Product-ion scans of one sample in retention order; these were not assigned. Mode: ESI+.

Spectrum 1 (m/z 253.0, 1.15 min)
137.3 22
138.4 18
147.9 20
178.9 22
181.9 18
186.9 20
198.9 24
200.9 20
216.9 80
218.9 25
231.9 19
234.9 100
236.0 30
252.9 33

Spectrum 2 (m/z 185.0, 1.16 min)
87.4 31
96.8 30
98.5 45
105.0 34
107.0 61
116.0 100
125.0 53
125.0 36
134.0 83
134.0 34
134.0 32
134.9 50
143.0 37
164.0 34

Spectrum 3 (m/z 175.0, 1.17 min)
116.9 25
120.9 43
123.0 26
125.0 29
129.0 27
134.9 48
139.0 39
141.0 29
143.0 29
157.0 76
158.0 29
159.0 49
168.9 27
175.0 100

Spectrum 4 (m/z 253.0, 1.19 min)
53.0 18
114.0 19
180.9 24
183.9 22
198.9 68
200.9 24
200.9 25
209.9 29
216.9 42
217.7 18
230.9 20
234.9 100
237.0 24
253.0 19

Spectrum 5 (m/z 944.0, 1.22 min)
122.4 34
261.5 19
379.8 12
480.5 28
728.7 30
745.2 25
758.7 17
812.3 20
903.0 12
928.1 15
944.0 100
944.1 12

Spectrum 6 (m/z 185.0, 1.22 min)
98.0 41
99.0 32
107.0 61
108.0 38
116.5 36
118.0 32
118.9 37
125.0 31
127.9 32
134.0 100
139.0 47
144.0 40
157.0 33
175.0 37

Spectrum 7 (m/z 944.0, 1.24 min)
225.7 34
226.0 32
372.8 30
393.8 42
545.9 31
664.0 40
679.0 38
694.0 32
749.3 33
763.2 30
783.7 31
819.2 31
857.6 50
944.0 100

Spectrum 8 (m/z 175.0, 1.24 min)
76.0 19
98.0 22
116.0 20
116.5 23
120.9 21
121.0 22
127.0 21
133.4 21
134.0 21
134.9 20
139.0 85
141.0 22
157.0 61
175.0 100

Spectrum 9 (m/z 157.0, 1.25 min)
78.3 31
98.0 34
107.0 47
107.5 34
108.0 38
126.0 32
128.9 27
134.0 100
134.5 30
134.9 33
141.0 26
143.0 26
144.5 33
154.5 34

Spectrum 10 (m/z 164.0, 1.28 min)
88.9 59
90.7 34
120.9 48
126.0 43
134.0 100
136.9 51
143.0 70
143.4 25
164.0 49

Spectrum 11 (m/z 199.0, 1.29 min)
90.0 24
105.6 28
121.0 54
122.9 38
132.0 26
139.0 76
153.0 42
155.5 31
157.0 100
157.0 39
164.0 28
175.0 60
177.0 63
195.0 25

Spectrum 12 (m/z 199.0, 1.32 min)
94.9 33
107.0 29
114.9 34
116.9 26
121.9 32
132.0 31
138.9 99
139.0 38
157.0 100
159.0 28
159.0 30
175.0 55
177.0 37
194.9 29

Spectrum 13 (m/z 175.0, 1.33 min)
70.2 29
103.1 29
120.9 39
123.0 37
132.1 29
134.0 47
139.0 100
140.0 28
141.0 31
153.5 33
157.0 97
158.0 37
159.0 37
175.0 45

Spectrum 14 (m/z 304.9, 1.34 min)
153.0 32
198.9 39
202.9 34
208.4 36
209.9 37
227.9 100
237.9 39
238.9 45
245.9 33
252.9 34
263.9 65
273.9 33
286.9 33
291.9 32

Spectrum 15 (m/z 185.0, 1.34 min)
62.2 36
107.0 33
116.0 47
125.0 69
125.5 31
126.0 38
127.0 32
134.0 100
134.5 31
135.0 29
143.0 34
157.1 29
160.0 29
175.0 75

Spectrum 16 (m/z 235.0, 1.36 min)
77.2 42
91.5 44
116.9 44
125.0 45
156.1 43
175.4 44
180.9 80
194.9 44
195.0 48
208.9 47
213.9 52
216.9 100
218.9 45
235.0 91

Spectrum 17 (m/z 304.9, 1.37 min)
58.1 43
87.8 60
153.0 45
185.9 42
191.4 47
193.9 52
205.9 47
225.8 53
227.9 72
234.9 49
237.9 100
245.9 43
261.9 49
263.9 89

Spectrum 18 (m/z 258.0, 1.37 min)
100.3 48
114.8 58
144.0 49
162.0 53
171.0 59
179.4 51
199.9 45
200.9 50
214.4 60
218.9 51
219.9 48
234.9 47
238.5 57
252.9 100

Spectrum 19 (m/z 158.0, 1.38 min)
89.0 33
89.9 31
98.0 42
98.0 31
98.5 31
116.0 42
125.0 100
125.5 40
126.0 48
134.0 36
134.0 40
135.0 30
143.0 40
156.0 45

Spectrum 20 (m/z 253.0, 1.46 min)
102.5 19
125.7 19
168.9 20
175.0 19
181.1 26
182.9 19
190.4 22
198.9 83
200.9 32
216.9 44
217.9 24
221.9 23
235.0 100
253.0 20

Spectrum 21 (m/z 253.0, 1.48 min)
141.0 27
160.9 20
164.9 21
181.9 23
198.9 100
201.9 20
208.9 25
216.9 68
235.0 96
235.0 21
236.0 22
236.9 22
237.9 22
252.9 40

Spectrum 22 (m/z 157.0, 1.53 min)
89.0 79
98.0 35
107.0 33
116.0 89
125.0 92
134.0 100
134.9 41
136.0 35
143.0 54
143.5 34
144.0 37
148.0 41
153.0 33
154.9 33

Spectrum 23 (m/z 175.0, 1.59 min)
47.8 36
58.3 42
80.6 38
92.1 41
97.8 40
107.0 46
116.9 41
125.0 45
126.6 39
139.0 80
157.0 100
159.0 72
168.9 39
175.0 74

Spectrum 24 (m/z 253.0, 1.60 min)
83.0 16
145.3 20
155.9 24
178.9 20
180.9 22
183.9 31
198.9 34
199.9 16
212.9 16
216.9 49
234.9 100
235.9 43
236.9 16
253.0 24

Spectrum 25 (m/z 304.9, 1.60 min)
95.2 28
106.4 29
112.1 24
145.0 26
157.9 26
174.9 26
187.1 27
200.9 26
209.9 27
227.9 56
231.4 34
247.9 31
263.9 100
264.9 31

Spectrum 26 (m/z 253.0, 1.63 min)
139.0 34
158.9 32
165.9 28
169.0 34
174.9 30
180.9 65
183.9 36
192.0 34
198.9 89
216.9 79
218.9 39
234.9 100
235.9 37
252.9 62

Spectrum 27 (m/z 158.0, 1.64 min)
107.0 41
108.0 22
113.0 22
116.0 22
116.5 22
116.9 23
117.0 26
127.0 27
131.3 24
134.0 100
134.1 23
135.0 36
143.0 48
143.5 22

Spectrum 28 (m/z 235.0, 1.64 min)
45.1 54
94.6 68
132.9 62
164.9 58
168.9 86
175.0 62
177.0 60
180.9 59
193.9 66
198.9 89
199.9 81
200.9 100
216.9 60
234.9 74

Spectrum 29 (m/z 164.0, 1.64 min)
103.6 48
107.0 100
115.5 41
116.0 43
116.5 50
117.0 41
117.4 42
125.0 80
134.0 44
134.5 53
134.9 62
143.0 51
153.0 54
155.0 46

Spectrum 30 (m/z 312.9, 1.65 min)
131.1 40
161.4 47
209.9 37
232.9 37
235.0 42
236.9 36
237.4 41
252.9 40
260.9 37
276.9 38
277.9 37
290.9 37
294.9 50
312.9 100

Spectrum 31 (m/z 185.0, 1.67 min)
92.1 29
98.0 50
98.5 27
99.5 22
116.0 23
116.5 23
125.0 65
134.0 100
134.9 30
135.0 22
137.4 25
143.0 41
144.0 26
157.0 39

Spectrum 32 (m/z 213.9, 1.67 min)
107.0 43
107.9 47
109.0 43
125.0 49
134.0 100
142.9 46
145.9 45
149.2 50
155.0 45
157.9 48
168.9 50
172.4 43
174.9 56
179.5 44

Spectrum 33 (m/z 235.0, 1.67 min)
129.0 37
134.0 46
153.0 50
168.9 100
176.9 42
198.9 66
202.8 47
208.9 40
213.4 40
216.9 39
218.9 63
219.0 43
230.9 43
234.9 51

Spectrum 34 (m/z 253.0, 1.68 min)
161.2 34
174.9 35
186.9 45
198.9 100
199.4 38
200.9 44
207.9 38
216.9 51
218.9 43
230.9 35
234.9 64
235.9 32
236.9 41
253.0 72

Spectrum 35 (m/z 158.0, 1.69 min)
49.8 25
78.8 22
86.0 23
89.0 19
90.0 28
98.0 24
98.5 26
117.9 19
125.0 100
128.9 23
134.0 43
134.9 60
143.0 21
143.5 25

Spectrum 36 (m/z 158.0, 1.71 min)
50.9 28
107.0 39
107.1 31
107.9 39
116.0 28
116.9 32
125.0 57
125.5 39
134.0 100
134.5 30
134.9 29
147.0 26
153.0 27
155.0 32

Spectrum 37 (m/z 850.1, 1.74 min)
98.1 29
108.0 31
136.1 24
176.0 29
319.9 28
415.5 29
439.9 26
524.0 24
552.4 35
584.0 24
614.8 39
656.0 32
676.0 36
808.0 100

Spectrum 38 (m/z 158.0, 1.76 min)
49.2 50
61.5 47
89.0 50
98.0 61
120.0 53
121.9 51
125.0 100
130.0 48
133.0 48
134.0 59
134.5 58
134.9 48
135.0 48
143.0 95

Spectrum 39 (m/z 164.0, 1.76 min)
54.1 41
107.0 82
115.0 37
116.5 36
117.9 44
125.0 100
127.0 35
134.0 89
134.5 57
134.9 43
136.9 37
143.0 61
143.5 50
155.9 44

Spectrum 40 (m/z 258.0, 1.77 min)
113.0 35
117.6 39
134.0 100
143.0 34
163.0 44
180.0 40
190.0 52
190.9 42
198.9 37
200.9 37
207.4 51
234.9 64
237.9 51
258.1 34

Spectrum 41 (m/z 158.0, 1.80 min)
48.1 52
89.0 58
98.5 64
107.0 56
116.5 46
121.9 53
125.0 58
125.5 56
134.0 100
134.5 64
135.0 55
136.0 57
137.0 45
143.0 73

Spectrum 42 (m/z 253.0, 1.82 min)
130.1 44
133.9 42
134.5 34
153.0 34
173.0 39
180.9 44
198.9 71
199.9 63
203.0 44
203.9 51
216.9 97
230.9 36
234.9 100
253.0 42

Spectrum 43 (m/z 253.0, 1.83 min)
117.6 18
133.1 20
157.0 17
175.8 17
181.4 23
181.9 18
185.9 19
198.1 18
198.9 65
200.9 17
216.9 37
234.9 100
237.0 37
253.0 27

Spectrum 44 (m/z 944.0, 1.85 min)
197.1 22
247.8 19
452.0 40
482.4 15
529.3 14
570.8 19
611.8 16
628.8 15
649.3 31
658.0 20
659.8 19
724.1 20
747.2 19
944.0 100

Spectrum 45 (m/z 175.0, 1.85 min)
82.1 23
89.1 21
116.0 22
116.5 21
116.9 24
121.0 20
134.9 21
139.0 100
139.9 21
141.0 40
143.0 45
157.0 32
158.0 19
175.0 72

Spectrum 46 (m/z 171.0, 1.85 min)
77.0 36
81.1 61
98.0 55
112.2 24
114.1 14
116.0 45
116.9 96
134.0 68
134.9 31
135.9 41
143.0 48
152.9 100
157.0 41
170.8 40

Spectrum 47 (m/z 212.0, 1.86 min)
83.0 47
98.0 54
107.0 100
107.5 45
125.0 43
127.0 54
134.0 93
134.9 71
136.9 45
143.0 50
152.0 51
164.0 48
168.9 45
172.9 43

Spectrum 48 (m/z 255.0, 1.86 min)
132.6 21
168.9 19
181.9 18
189.2 21
198.9 72
199.9 18
200.9 25
208.9 18
216.9 44
218.9 27
234.9 100
235.9 20
236.9 35
253.0 41

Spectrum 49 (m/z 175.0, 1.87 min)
84.7 21
100.6 22
103.1 17
107.0 17
116.0 20
134.0 18
134.9 21
138.9 47
147.0 17
153.0 28
157.0 100
158.0 17
173.0 21
175.0 67

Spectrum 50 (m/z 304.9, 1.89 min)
121.0 51
128.7 54
170.4 58
191.9 48
209.9 52
228.9 53
236.4 54
237.9 67
241.9 55
245.9 85
248.9 50
255.9 48
263.9 100
294.4 54

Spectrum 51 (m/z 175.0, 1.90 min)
88.9 27
98.0 29
107.0 27
116.9 37
117.0 33
117.9 30
134.0 54
134.9 44
139.0 100
155.5 26
157.0 78
159.0 25
165.5 30
175.0 32

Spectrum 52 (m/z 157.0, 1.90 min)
89.5 36
98.0 45
107.0 99
107.0 38
107.5 43
116.0 47
116.5 42
125.0 34
126.0 50
134.0 93
134.8 43
134.9 57
143.0 100
152.9 41

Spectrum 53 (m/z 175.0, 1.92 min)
88.2 19
109.5 19
116.0 25
121.0 21
122.9 26
125.0 20
134.0 19
136.0 24
138.9 19
138.9 42
139.0 33
157.0 38
159.0 38
175.0 100

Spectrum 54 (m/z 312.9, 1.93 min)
105.0 33
158.9 34
224.1 28
236.8 28
242.9 33
258.9 52
258.9 30
260.9 26
260.9 26
263.9 33
267.9 35
276.9 55
286.9 33
294.9 100

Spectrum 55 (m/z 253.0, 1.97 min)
146.7 29
193.4 28
198.9 92
199.0 68
199.9 30
200.9 38
202.9 28
210.9 38
213.9 33
216.9 69
217.9 42
235.0 100
237.0 29
253.0 28

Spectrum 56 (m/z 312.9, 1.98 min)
69.8 53
137.3 50
211.9 61
217.9 55
236.9 55
242.9 51
244.4 51
246.9 70
258.9 100
263.9 66
269.9 60
276.9 78
294.9 99
295.9 72

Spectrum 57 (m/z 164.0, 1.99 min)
59.3 24
89.0 26
97.0 20
108.0 26
111.0 20
116.0 23
125.5 21
125.7 28
134.0 100
136.0 24
139.0 29
143.0 25
145.5 24
155.0 23

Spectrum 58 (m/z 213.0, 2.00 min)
49.0 40
98.0 65
107.0 100
125.0 79
134.0 42
134.5 40
143.0 44
144.0 41
145.0 42
157.0 38
163.9 38
164.0 37
179.0 41
189.0 45

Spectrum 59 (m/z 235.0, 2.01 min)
59.8 45
71.0 43
91.6 39
168.9 63
170.9 56
172.9 50
198.1 46
198.9 46
200.9 45
213.5 50
215.0 41
218.9 65
231.4 52
235.0 100

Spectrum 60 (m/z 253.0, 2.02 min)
69.0 15
72.9 19
149.9 16
171.0 17
174.0 20
180.9 15
185.9 14
193.9 16
198.9 100
201.9 17
216.9 23
217.9 15
234.9 92
236.0 19

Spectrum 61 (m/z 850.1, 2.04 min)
198.4 49
257.0 30
277.0 26
319.9 26
426.6 32
437.8 30
454.8 23
546.0 25
672.9 28
704.7 26
740.2 27
747.4 50
808.0 100
811.1 27

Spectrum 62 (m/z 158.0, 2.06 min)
66.2 35
89.0 27
97.3 32
98.0 33
98.0 27
107.0 27
116.0 56
116.9 28
125.0 28
134.0 100
134.4 28
143.0 44
143.5 32
145.5 39

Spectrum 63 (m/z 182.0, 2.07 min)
98.0 61
109.1 56
114.0 56
116.0 55
121.0 51
125.5 62
128.1 57
134.0 57
134.9 100
142.0 54
143.0 66
143.5 67
164.0 58
182.0 53

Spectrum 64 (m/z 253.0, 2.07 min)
89.3 21
128.0 19
139.0 17
175.4 17
180.9 24
182.9 23
195.9 19
198.9 55
216.9 67
217.4 18
234.9 100
235.9 41
237.0 35
253.0 38

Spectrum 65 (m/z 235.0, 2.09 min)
74.6 38
90.5 53
150.9 60
151.4 44
153.0 44
161.9 52
168.9 100
175.0 43
178.9 40
182.9 46
198.9 88
213.5 44
216.9 59
234.9 57

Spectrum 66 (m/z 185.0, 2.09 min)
49.6 26
89.0 55
90.4 31
92.3 23
98.0 26
116.0 23
117.0 31
125.0 51
134.0 100
139.0 37
140.0 36
143.0 46
153.0 23
164.0 24

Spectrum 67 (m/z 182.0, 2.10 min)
97.0 22
98.0 28
98.0 26
107.0 25
108.0 25
114.0 25
116.0 24
116.9 100
120.9 22
126.0 24
134.0 38
134.9 21
137.0 25
143.0 74

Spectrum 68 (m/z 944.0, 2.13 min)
135.0 42
397.6 5
403.9 61
599.1 27
645.6 21
690.2 61
766.5 28
767.6 29
769.7 58
800.3 26
944.0 100
944.1 37

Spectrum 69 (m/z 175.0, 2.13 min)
45.9 14
98.0 16
105.9 19
120.9 19
121.0 23
125.0 20
134.0 20
139.0 52
141.0 15
153.0 16
157.0 46
157.0 17
165.0 14
175.0 100

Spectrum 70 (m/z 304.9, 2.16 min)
153.0 59
159.0 52
170.9 52
199.8 51
209.9 57
218.9 66
219.9 53
227.9 64
234.9 86
237.9 57
255.9 59
258.9 53
263.9 100
263.9 53

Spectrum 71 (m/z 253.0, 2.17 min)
91.8 26
159.6 31
165.0 29
168.9 33
171.0 27
197.4 27
198.9 100
198.9 34
199.9 28
216.9 96
230.9 27
231.4 27
235.0 97
253.0 42

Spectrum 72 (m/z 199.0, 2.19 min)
116.9 21
121.0 45
129.0 22
132.0 24
133.7 19
139.0 80
144.0 19
152.9 26
157.0 65
159.0 37
169.9 22
175.0 100
176.0 19
195.0 19

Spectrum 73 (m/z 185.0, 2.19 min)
78.0 34
82.6 27
85.2 32
89.0 32
92.2 27
107.0 100
108.6 28
125.0 49
125.5 31
139.0 32
139.0 26
143.0 55
143.5 29
153.0 45

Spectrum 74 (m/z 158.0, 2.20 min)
84.0 26
98.0 27
108.0 24
116.0 22
123.0 29
125.0 100
134.0 24
134.0 24
135.0 24
135.5 22
137.0 31
138.9 24
143.0 30
145.5 26

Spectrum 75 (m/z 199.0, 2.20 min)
53.4 30
101.9 30
120.9 31
123.0 33
136.1 36
139.0 49
139.0 48
141.0 42
157.0 71
159.0 51
159.0 31
175.0 100
176.0 32
177.0 35

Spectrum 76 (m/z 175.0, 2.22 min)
99.0 33
107.5 34
119.9 31
121.0 47
122.9 38
125.0 34
125.5 34
139.0 51
148.0 32
153.0 49
157.0 67
158.0 48
159.0 32
175.0 100

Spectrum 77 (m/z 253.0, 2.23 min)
139.0 23
157.0 16
168.9 19
180.9 18
186.9 22
198.9 47
199.9 19
200.9 20
203.9 24
216.9 40
235.0 100
236.0 17
236.9 19
253.0 30

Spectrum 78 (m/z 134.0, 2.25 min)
95.8 15
98.0 7
107.5 51
116.0 50
116.5 31
116.9 100
125.0 43
134.0 39

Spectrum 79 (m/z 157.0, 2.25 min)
77.1 26
89.0 25
95.2 31
98.0 26
99.0 23
104.4 22
107.0 100
122.9 29
125.0 77
125.0 25
134.0 24
134.0 83
134.9 25
143.0 25

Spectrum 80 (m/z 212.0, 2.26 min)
46.5 39
98.0 45
99.0 54
101.9 41
106.6 43
107.0 40
116.0 80
125.0 83
139.0 42
143.0 100
143.5 39
170.9 45
186.9 58
189.0 42

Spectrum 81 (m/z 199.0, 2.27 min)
56.9 42
116.9 42
117.5 42
121.0 65
122.0 42
123.0 53
134.9 53
148.9 42
157.0 55
157.0 68
159.0 60
175.0 100
177.0 65
178.0 40

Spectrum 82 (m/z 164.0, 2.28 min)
98.5 45
107.1 40
107.5 36
116.0 45
116.5 45
116.9 38
121.0 39
125.0 63
134.0 100
134.5 46
134.9 73
143.0 38
143.5 38
164.0 46

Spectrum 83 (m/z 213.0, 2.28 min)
107.0 90
116.0 59
125.0 99
125.5 82
134.0 100
134.5 58
134.9 63
136.9 55
143.0 81
143.5 59
144.0 65
164.0 58
164.5 72
200.9 68

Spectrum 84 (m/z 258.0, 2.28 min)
102.0 50
133.9 48
134.0 58
159.0 49
165.0 52
170.9 63
175.0 46
177.0 53
180.9 49
184.9 59
216.9 63
218.9 67
233.0 51
234.9 100

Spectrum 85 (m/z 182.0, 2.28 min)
89.0 99
92.9 47
116.0 50
116.9 53
125.0 100
125.5 50
134.0 83
138.0 52
139.1 49
143.0 62
144.0 66
145.5 44
171.0 43
173.0 56

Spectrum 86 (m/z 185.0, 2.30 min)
89.0 40
98.0 40
107.0 87
116.0 99
124.8 44
125.0 43
126.0 36
126.0 51
127.0 41
134.0 100
134.5 41
138.6 47
143.0 47
175.0 41

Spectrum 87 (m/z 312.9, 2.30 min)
96.8 43
194.6 48
236.9 43
240.9 42
258.9 79
259.9 40
267.9 47
272.9 40
276.9 100
277.0 47
277.9 62
286.9 46
289.4 45
294.9 45

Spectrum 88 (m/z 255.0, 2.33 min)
59.7 17
161.9 19
165.9 17
168.9 18
180.9 21
199.9 21
203.9 23
208.9 21
216.9 42
217.9 22
218.9 25
234.9 100
236.9 24
253.0 47

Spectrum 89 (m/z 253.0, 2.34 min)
74.4 24
153.1 26
178.9 23
180.9 33
185.9 24
198.9 100
199.0 28
199.9 56
210.9 27
216.9 68
235.0 92
236.0 28
249.9 39
253.0 61

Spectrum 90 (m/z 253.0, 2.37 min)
134.4 18
135.0 15
167.9 17
180.9 17
194.9 19
195.9 19
198.9 23
201.5 18
209.9 16
216.9 39
234.9 100
237.0 16
241.9 16
253.0 46

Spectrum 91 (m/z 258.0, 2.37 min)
80.5 45
90.2 36
123.0 35
141.0 44
168.9 38
179.1 39
180.9 39
185.9 61
194.9 34
198.9 43
202.9 40
234.9 100
246.4 48
256.4 57

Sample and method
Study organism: Actinomyces
MS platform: maXis
Title: ICBG Stuffs Upload
MassIVE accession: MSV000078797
